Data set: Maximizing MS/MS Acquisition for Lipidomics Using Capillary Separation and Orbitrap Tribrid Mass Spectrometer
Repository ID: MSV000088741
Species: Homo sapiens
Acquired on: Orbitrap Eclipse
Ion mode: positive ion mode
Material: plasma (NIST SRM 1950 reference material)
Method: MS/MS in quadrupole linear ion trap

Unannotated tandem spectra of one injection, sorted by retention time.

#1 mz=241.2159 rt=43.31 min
strong (>30%): 55.0200 57.0070 68.9880 71.0110 84.9930 95.1230 109.1140 111.0971 185.1180 222.9820
medium (5-30%): 58.9400 67.0290 73.0210 78.9800 81.0291 93.0420 97.0831 105.0530 107.0670 124.9420 135.0920 137.0550 138.9980 144.9291 149.0421 157.0810 171.0951 181.1251

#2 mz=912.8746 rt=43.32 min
strong (>30%): 264.2510
medium (5-30%): 392.3310 591.5210 614.6730 894.9070
weak (<5%): 262.1820 264.7261 632.6990

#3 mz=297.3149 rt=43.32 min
strong (>30%): 54.9050 56.9490 224.9910 226.9580
medium (5-30%): 69.0250 70.9770 73.0240 75.0230 81.1131 83.0331 85.0861 91.0250 92.9970 95.0800 97.1260 109.1401 111.0061 121.1160 123.0090 135.1180 139.0430 195.0850 226.0370 228.9741 237.1810 279.1320 281.0470 283.1081

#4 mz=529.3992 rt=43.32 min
strong (>30%): 104.1090 184.0311
medium (5-30%): 80.9720 105.1360 185.0300 285.1930 357.1110 369.2470 397.7110 512.1870 512.5200
weak (<5%): 59.9500 117.0680 126.9170 161.0351 175.2131 207.1581 320.0500 325.7900 381.1570 513.2190

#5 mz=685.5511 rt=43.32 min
strong (>30%): 570.5310
medium (5-30%): 73.0220 149.1491 225.1841 272.1681 298.9830 355.0741 355.9550 359.0780 359.8940 360.2870 429.0480 430.0831 571.0190
weak (<5%): 109.0601 184.0740 239.0940 358.6580 420.0750 621.8951

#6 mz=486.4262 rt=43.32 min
strong (>30%): 60.0100
medium (5-30%): 102.1130
weak (<5%): 111.0810 202.1391 340.0790 345.2090 376.1941 429.9601

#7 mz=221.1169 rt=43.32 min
strong (>30%): 73.0421 74.0120 90.9520 92.0230
medium (5-30%): 56.9341 74.9650 87.0111 88.0770 94.9990 96.0871 138.0590 162.1720 180.1720 193.9570 204.1640
weak (<5%): 105.9901 136.9201 152.0711 165.0221 165.8410 166.1800 176.0880 207.8310

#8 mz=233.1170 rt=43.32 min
strong (>30%): 56.9600 233.1200
medium (5-30%): 58.9330 69.0110 81.0180 93.1280 95.0520 97.0450 100.9801 105.0551 106.9880 109.0350 119.0441 121.1290 123.0080 133.0930 135.1221 145.0431 149.0200 159.0800 160.9830 162.9810 173.1160 177.0250 187.0310 191.1220 205.0981 215.1320

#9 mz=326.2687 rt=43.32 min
strong (>30%): 58.9320 242.0180
medium (5-30%): 44.9271 71.0530 85.0790 88.0310 89.0430 117.1060 121.1190 149.1400 165.0250 175.0500 183.0100 224.2051 235.0841 266.1130 283.8290 308.1581
weak (<5%): 69.0471 100.0770 101.8750 123.0600 207.1280 238.0010 253.1340 268.7591 284.2920 308.7301

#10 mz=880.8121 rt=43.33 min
strong (>30%): 578.5320 579.5681 580.5421 581.6090 605.5880 606.6030 607.5640
medium (5-30%): 81.0220 82.0250 83.0171 95.1290 96.0960 97.0380 109.1340 110.1050 184.0060 266.1860 579.1641 603.6251 604.6210 606.2910
weak (<5%): 121.0750 135.0710 265.1880 305.9740 580.0601 597.4661 624.4820

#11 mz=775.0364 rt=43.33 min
strong (>30%): 314.3701 315.2831 509.8910
medium (5-30%): 183.9711 313.9820 355.9040 383.7720 398.6511 425.7341 440.8220 467.7900 482.7281 494.9931 512.7191 513.7841 514.1010 525.7580 541.8060 551.8870 577.8940 590.9230 605.0380 714.9841
weak (<5%): 239.0570 426.1250 466.8690 483.8110 536.6520

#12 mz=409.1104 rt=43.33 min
strong (>30%): 229.0401 271.0440
medium (5-30%): 230.9961 348.9541 352.7671 356.8241 381.2110 382.7901 391.2920
weak (<5%): 68.9711 109.1231 149.0001 166.9961 175.1811 203.0851 211.0010 213.0380 242.8030 347.2141 355.0680

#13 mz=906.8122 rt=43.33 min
strong (>30%): 603.6030 625.6210
medium (5-30%): 74.0300 265.2920 626.3370
weak (<5%): 81.0200 82.9960 95.0930 121.1180 607.6810 625.2341

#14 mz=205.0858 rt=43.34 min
strong (>30%): 145.9950 148.9350 149.9870 160.0350
medium (5-30%): 56.9360 59.9900 87.0581 87.9570 101.9611 108.0080 115.0430 118.0070 119.0521 120.0910 121.0290 121.9780 122.9970 124.0920 131.0651 132.1181 132.8640 134.9681 136.0510 164.0150 165.1100 178.1060 188.1171 191.0800

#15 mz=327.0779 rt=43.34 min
strong (>30%): 221.0700 225.1470 239.0940
medium (5-30%): 56.9250 68.9390 72.9820 85.0711 91.0191 94.9670 99.0070 133.1170 224.8380 227.0061 229.1300 233.8940 252.1280
weak (<5%): 71.0470 83.0450 102.0780 166.9860 181.0610 238.0340 251.0301

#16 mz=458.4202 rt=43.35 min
strong (>30%): 109.1361 127.0841 203.0851 308.3771 458.4250
medium (5-30%): 56.9580 74.0620 88.0240 88.9820 102.0940 123.1310 133.0670 139.0811 152.9950 176.8570 181.1600 184.9880 194.1721 198.9290 202.1581 284.2490 334.7530 402.0890 440.3800
weak (<5%): 70.9631 160.1011 164.9980 199.2390

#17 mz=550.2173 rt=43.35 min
strong (>30%): 356.7570 384.7890 426.8581
medium (5-30%): 223.0780 239.0910 240.1910 241.0600 468.8611 510.8930
weak (<5%): 81.0051 221.0660 222.2060 224.0840 225.0850 242.0820 298.0370 299.0850 300.9280 358.1341 426.4030 497.2070 511.3010

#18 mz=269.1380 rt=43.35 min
strong (>30%): 54.9461 99.0721 100.0420
medium (5-30%): 55.9530 57.0200 71.0530 95.0570 109.0900 157.9691 210.0480 228.1060
weak (<5%): 81.0360 126.1320 196.0581 199.9440 251.9711

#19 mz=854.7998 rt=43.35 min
strong (>30%): 183.9870 553.5450 554.5980 555.6850 578.7410 579.6400 580.5850 581.5580
medium (5-30%): 83.9770 86.0141 95.0301 110.0970 317.1471 354.8570 512.1320 550.5760 554.1671 555.0760 571.3570 572.4420 575.3350 576.3450 577.3590 581.8850 598.6820 788.5420 818.9880 836.7430

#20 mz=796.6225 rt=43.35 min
strong (>30%): 184.0630
medium (5-30%): 185.0351 524.5220
weak (<5%): 86.1130 523.5240 614.6121

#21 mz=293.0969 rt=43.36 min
strong (>30%): 101.0471 123.0971
medium (5-30%): 56.9740 59.0030 68.9681 70.8810 82.9880 95.0091 97.0861 106.9941 121.0870 135.0920 148.9451 152.9750 163.0791 167.0061 181.0400 189.0950 191.0540 193.2321 195.1920 197.1690 232.9921 250.9680 275.0531
weak (<5%): 85.0740 109.0011 159.1940

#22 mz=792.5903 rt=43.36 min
strong (>30%): 184.1591 315.2580
medium (5-30%): 264.2531 314.2501 651.5610 775.2390 775.5670
weak (<5%): 185.1190 521.5440 549.5781

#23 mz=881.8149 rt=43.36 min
strong (>30%): 881.8170
medium (5-30%): 577.5530 599.5801 603.6450 625.6060
weak (<5%): 81.0820 97.0830 109.1100 121.0990 135.1080 265.2591

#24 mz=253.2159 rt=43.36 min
strong (>30%): 56.9470 69.0740 98.9650 141.0770 179.1341 196.9210 197.2450 228.9810
medium (5-30%): 59.0410 66.9450 81.0120 83.0461 85.0710 89.0321 96.9590 107.1300 109.1300 111.0731 121.0371 135.1800 147.1030 150.9020 154.9231 193.0481 207.1520 210.9940 217.0721 235.1591

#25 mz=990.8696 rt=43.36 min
strong (>30%): 89.9611 132.0060
medium (5-30%): 86.0971 197.0931 334.1900 415.0640 512.9320 514.6930 519.3150 575.4600 603.5251 621.6450 623.6080 625.3571 688.0881 749.6020 758.5591 878.3051 898.5330 919.3990
weak (<5%): 149.0100 212.1561 249.2480 440.0350 638.2740 677.3770 722.6221 885.4791

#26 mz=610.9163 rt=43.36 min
strong (>30%): 355.1500 356.0870
medium (5-30%): 202.2321 221.2101 222.0640 238.9681 239.2921 240.1710 285.0131 285.9540 299.3010 300.0520 344.7291 378.8151 384.7500 398.9420 399.9580 414.8480 415.1900 426.7590 468.8371 482.7010 483.7610 510.8750 542.9921 546.8610 593.1461 593.6980

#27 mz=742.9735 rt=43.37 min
strong (>30%): 183.9431 411.7370 426.7680 454.0480 468.7251 495.8481 510.8460 538.0250 619.8201
medium (5-30%): 238.9430 383.8580 398.8870 399.6581 400.0080 425.9060 453.6790 482.8880 494.9570 496.2560 509.9290 524.9901 536.6830 543.0641 551.1770 577.7770 578.4590 618.9890 701.0301

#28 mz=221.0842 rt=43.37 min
strong (>30%): 149.0011
medium (5-30%): 73.0050 75.0520 91.0380 93.0250 176.9731 209.0350
weak (<5%): 56.9170 68.9910 95.0910 121.0950 135.1470 137.1550 139.1350 163.0810 167.0680

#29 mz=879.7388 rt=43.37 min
strong (>30%): 578.6130 579.5830 580.5630 605.5960 606.5970
medium (5-30%): 81.0771 83.0960 95.1311 97.1060 109.0441 265.2721 266.2800 577.6331 604.5980
weak (<5%): 96.1090 111.0480 121.1280 135.1190 240.2500 267.2241 603.6550

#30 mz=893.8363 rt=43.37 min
strong (>30%): 339.0311 592.4291 625.4840 749.4700 808.4650
medium (5-30%): 91.0760 109.0220 146.8481 183.9360 340.1820 341.1551 354.9980 356.9671 368.1761 383.8251 575.0460 577.5440 578.6891 591.1600 594.2640 603.9330 609.2380 649.7820 656.4090 808.8751 816.2800 846.8721 849.2991

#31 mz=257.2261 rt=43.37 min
strong (>30%): 57.0411 69.0020 71.0600 81.0920 83.0750 119.0721 142.1000 147.1140 172.9951 175.0841 201.1891
medium (5-30%): 54.9190 66.9390 85.0491 88.9980 92.9760 95.0280 96.9430 99.0261 108.0021 109.0810 123.0790 133.1410 149.0461 183.0431 187.1311 197.2280 215.0180

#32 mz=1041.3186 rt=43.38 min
strong (>30%): 468.7971 469.8740 484.8860 511.9651 552.9640 554.0820
medium (5-30%): 356.6750 357.6800 396.8201 400.9531 425.7990 426.9510 427.6571 442.8740 453.8841 474.7841 483.3671 485.9331 509.9761 511.1211 521.9341 525.9070 542.9360 557.8930 585.9581 604.9240 606.1100 654.0270

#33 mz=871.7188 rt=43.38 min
strong (>30%): 81.0060 574.6981 575.4170 576.4510 598.5800 600.4600 786.6901
medium (5-30%): 109.1051 163.0020 164.9910 432.2530 463.7260 464.4050 501.9170 535.3690 541.5090 550.7340 573.5570 573.9160 597.4320 599.5720 604.3190 649.3410 752.8570 760.3230 811.2530 817.5330 853.9390

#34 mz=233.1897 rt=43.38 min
strong (>30%): 56.9820 58.9720 69.0381 80.9910 121.0610 149.1790 191.1880
medium (5-30%): 54.9330 86.9361 93.0050 94.9450 99.0270 105.0170 107.0491 119.0280 123.0570 135.0900 159.1510 160.9530 163.0500 172.9731 176.9561 178.0150 179.0760 187.0890 205.0671 215.1320 217.0180

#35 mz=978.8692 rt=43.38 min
strong (>30%): 101.9781 118.9571 120.0970 189.1180 255.2590 439.0881 603.3600 657.5651 677.5160 691.6611 943.8630
medium (5-30%): 85.0490 95.0930 105.1370 118.0680 203.2391 206.8710 264.9180 286.2231 526.3750 529.4720 556.0680 603.7060 639.6070 673.3860 679.7271 729.6801 909.0010

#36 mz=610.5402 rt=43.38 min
strong (>30%): 355.0990 575.5500
medium (5-30%): 72.9750 81.0361 91.0280 95.1250 103.9640 149.0230 221.1360 225.0170 238.9480 264.1810 280.9830 284.9850 285.2990 299.0240 311.1160 313.2981 337.1551 339.1950 373.0891 400.8230 414.8671 415.2310 510.9830 515.4570 557.4011 592.5391

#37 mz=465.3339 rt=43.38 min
strong (>30%): 56.9000 74.0500 148.9750 360.0201 361.1200 361.9550 432.0400
medium (5-30%): 71.0680 73.0110 81.0950 83.0720 85.1121 95.0900 110.9571 122.9080 149.9350 222.9310 228.9341 234.1591 321.9641 327.3091 343.7771 344.2520 360.7400 391.1380 436.4770 447.6550 448.2470

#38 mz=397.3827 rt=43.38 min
strong (>30%): 357.7540 371.7751
medium (5-30%): 54.9771 56.9860 71.0071 83.0520 85.0611 88.0750 101.1160 111.0840 129.1181 142.9651 147.0560 199.0470 213.0860 255.0070 299.1980 339.4060 355.8090
weak (<5%): 58.9590 95.1141 99.0041 102.0840 117.0121 121.0790 202.0200 356.9710 375.6681

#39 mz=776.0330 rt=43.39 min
strong (>30%): 384.8490 426.8150 441.8200 468.8680 510.9190 514.8640 543.0280 578.9910 606.1141 716.0231
medium (5-30%): 184.0751 316.3150 356.7730 399.6941 400.7531 425.7921 467.8770 479.8210 483.8410 484.9030 495.9730 509.8950 515.9141 526.9050 537.9741 552.9700 564.9370 591.9630

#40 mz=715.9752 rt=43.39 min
strong (>30%): 356.7891 384.8260 426.8091 441.8400 468.8311 483.8030 510.9460 514.8940 542.9080 578.9161 606.0370
medium (5-30%): 371.8380 398.6600 399.8600 425.8120 440.7850 467.6670 495.7861 515.8591 521.9691 526.7820 536.5650 537.7880 549.9510 563.9000 564.7230 565.0960 591.9120

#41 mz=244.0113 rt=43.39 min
strong (>30%): 54.9771 83.0851
medium (5-30%): 72.9911 159.9960 215.9931 226.1361
weak (<5%): 56.8990 69.0050 71.0390 84.9460 95.0740 102.0970 112.0951 113.8671 129.9440 141.9671 157.9150 161.8201 183.9771 186.0230 187.8871 198.0611

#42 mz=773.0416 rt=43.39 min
strong (>30%): 148.9310 184.0850 221.0081 225.0910 239.0550 240.0430 295.0951 381.6820 507.9601 540.0000
medium (5-30%): 167.1031 168.0171 221.9060 225.8271 299.1180 300.0811 369.9530 370.3170 424.0240 465.8551 466.2670 480.8220 512.7001 539.6960 575.8630 603.0150 712.8360 754.9080

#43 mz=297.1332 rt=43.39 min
strong (>30%): 54.9480 225.0800 227.0730
medium (5-30%): 56.9720 69.0110 71.0470 72.9621 74.0711 74.9550 81.0430 83.0381 85.0610 91.0450 93.0710 95.1010 97.0050 121.1590 199.1740 209.2320 226.0540 228.9471 279.2690 280.8090 281.2100 283.0280
weak (<5%): 109.0791 139.0420 181.0190

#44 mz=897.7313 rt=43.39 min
strong (>30%): 600.5231 601.5020 602.6121
medium (5-30%): 79.0700 83.0790 93.0170 95.0660 123.0641 127.0770 147.0541 161.0820 203.2351 263.2860 265.1261 284.1671 314.1370 320.3690 576.5200 577.4100 578.4471 599.3740 599.7811 603.6720 604.5861 625.6210 794.0480 881.6950 882.8510

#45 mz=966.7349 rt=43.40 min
strong (>30%): 881.8630
medium (5-30%): 577.4490 599.5760
weak (<5%): 625.5610

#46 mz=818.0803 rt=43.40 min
strong (>30%): 184.0860 553.2150
medium (5-30%): 86.0660 124.9730 161.0550 177.1810 185.1620 354.7740 356.8820 371.8371 376.7401 400.7401 426.7480 431.0831 441.8040 468.9631 483.9640 484.9570 510.7250 511.0510 525.6610 525.9870 527.0040 552.8620 557.6661 607.2361 758.0420 791.3030

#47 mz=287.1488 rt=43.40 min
strong (>30%): 69.0100 99.0680 109.0900 111.0960 135.0510
medium (5-30%): 55.0300 57.0060 62.8930 71.0190 83.0770 93.0940 95.1200 107.0500 118.9960 121.0471 123.0300 124.9511 133.1551 142.9931 147.0900 149.0831 161.1101 163.1540 175.2031 189.1010 205.2041 229.2540 269.2521

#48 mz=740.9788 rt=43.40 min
strong (>30%): 184.0090
medium (5-30%): 185.0740 186.0420 381.7900 410.2150 424.8741 452.1411 466.7520 485.0661 493.7101 507.8830 508.3730 508.7810 509.7540 512.0500 522.7830 535.5770 535.9521 617.9600 650.4180
weak (<5%): 408.8840 423.6851 494.1340 495.3210 495.6750 503.4181 523.0880 627.7701

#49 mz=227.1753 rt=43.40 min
strong (>30%): 54.9481 83.0400
medium (5-30%): 72.9581
weak (<5%): 69.0490 95.0661 121.0740 209.1781

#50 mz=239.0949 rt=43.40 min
strong (>30%): 56.9810 72.9240 91.0351 92.0730 222.0480
medium (5-30%): 44.9730 58.9900 67.0340 68.9990 70.9140 81.0200 83.1041 84.9630 89.0180 95.0540 97.0370 110.9060 123.0590 135.1211 142.0600 149.0830 156.0560 158.0570 163.9670 166.0170 195.0270 197.1491 212.1210

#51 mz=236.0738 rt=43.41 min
strong (>30%): 56.9600 95.0730 140.9971 180.0350 218.9711
medium (5-30%): 55.9140 76.9991 102.1060 104.0950 105.0541 120.9390 123.1151 179.0410
weak (<5%): 88.9751 106.9351 132.9660 174.9541 177.9880 218.0541
